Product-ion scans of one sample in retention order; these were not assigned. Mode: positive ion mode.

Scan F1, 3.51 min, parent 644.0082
215.139  100, 187.143  57, 243.135  46, 216.143  26, 457.270  24, 197.129  22, 225.130  18, 328.220  18, 356.211  16, 189.120  15, 188.142  14, 344.178  8, 227.172  7, 329.234  7

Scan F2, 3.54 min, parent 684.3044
263.141  100, 622.034  56, 120.081  21, 621.984  18, 264.143  14, 623.025  14, 354.175  10, 215.132  10, 101.064  9, 353.194  8, 317.185  8, 197.132  8, 264.112  8, 374.177  7

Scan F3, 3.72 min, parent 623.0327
540.007  100, 623.032  86, 477.991  40, 558.016  34, 393.972  23, 455.989  22, 475.995  21, 331.950  14, 415.972  14, 413.977  14, 541.009  13, 351.958  9, 289.944  8, 457.981  7

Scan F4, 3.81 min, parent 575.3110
575.315  100, 450.299  34, 451.295  11, 105.074  7, 183.143  7, 213.160  7, 418.949  6, 248.100  5, 328.136  5, 109.033  5, 147.107  5, 201.126  5, 536.200  5, 494.228  5

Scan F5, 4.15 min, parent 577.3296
577.328  100, 452.320  24, 126.022  7, 452.270  7, 453.325  7, 451.317  6, 137.118  5, 373.201  5, 198.131  5, 556.282  5, 251.168  5, 199.156  5, 453.283  5, 199.111  5

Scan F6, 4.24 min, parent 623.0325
540.007  100, 623.032  92, 477.988  41, 558.016  32, 393.969  23, 475.994  23, 455.986  19, 413.975  17, 415.973  15, 331.952  13, 541.007  11, 457.984  9, 351.959  8, 291.939  6

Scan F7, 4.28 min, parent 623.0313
623.031  100, 540.006  100, 477.991  38, 558.017  34, 475.993  23, 393.969  21, 455.988  18, 415.972  15, 413.978  14, 541.008  12, 331.951  11, 351.960  8, 457.982  7, 289.943  7

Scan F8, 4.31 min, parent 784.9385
538.278  100, 462.265  92, 208.064  28, 516.293  28, 337.255  27, 498.283  26, 463.272  26, 520.269  25, 539.281  21, 480.273  19, 413.269  12, 148.002  10, 502.257  10, 462.188  10

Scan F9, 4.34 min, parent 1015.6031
480.275  100, 462.265  41, 481.277  35, 498.284  15, 516.299  14, 464.274  13, 463.273  10, 482.280  10, 478.264  7, 479.262  7, 499.290  7, 208.063  7, 337.255  6, 496.275  6

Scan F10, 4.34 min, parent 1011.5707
480.276  100, 462.266  29, 481.280  25, 498.287  18, 478.259  18, 480.197  12, 496.276  12, 464.276  11, 337.249  9, 516.295  8, 463.266  7, 482.284  6, 516.268  6, 480.164  5

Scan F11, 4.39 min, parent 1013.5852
462.264  100, 480.279  92, 520.269  65, 498.290  45, 481.277  30, 516.303  24, 463.269  23, 337.253  15, 521.282  10, 208.060  9, 499.282  9, 482.283  9, 517.300  6, 148.004  6

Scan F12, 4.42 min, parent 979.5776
464.281  100, 465.285  27, 462.266  14, 482.294  9, 466.280  7, 339.268  4, 463.272  4, 337.252  3, 483.301  3, 208.065  3, 126.019  3, 201.163  2

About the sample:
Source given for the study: animalia
Acquired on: maXis
Preparation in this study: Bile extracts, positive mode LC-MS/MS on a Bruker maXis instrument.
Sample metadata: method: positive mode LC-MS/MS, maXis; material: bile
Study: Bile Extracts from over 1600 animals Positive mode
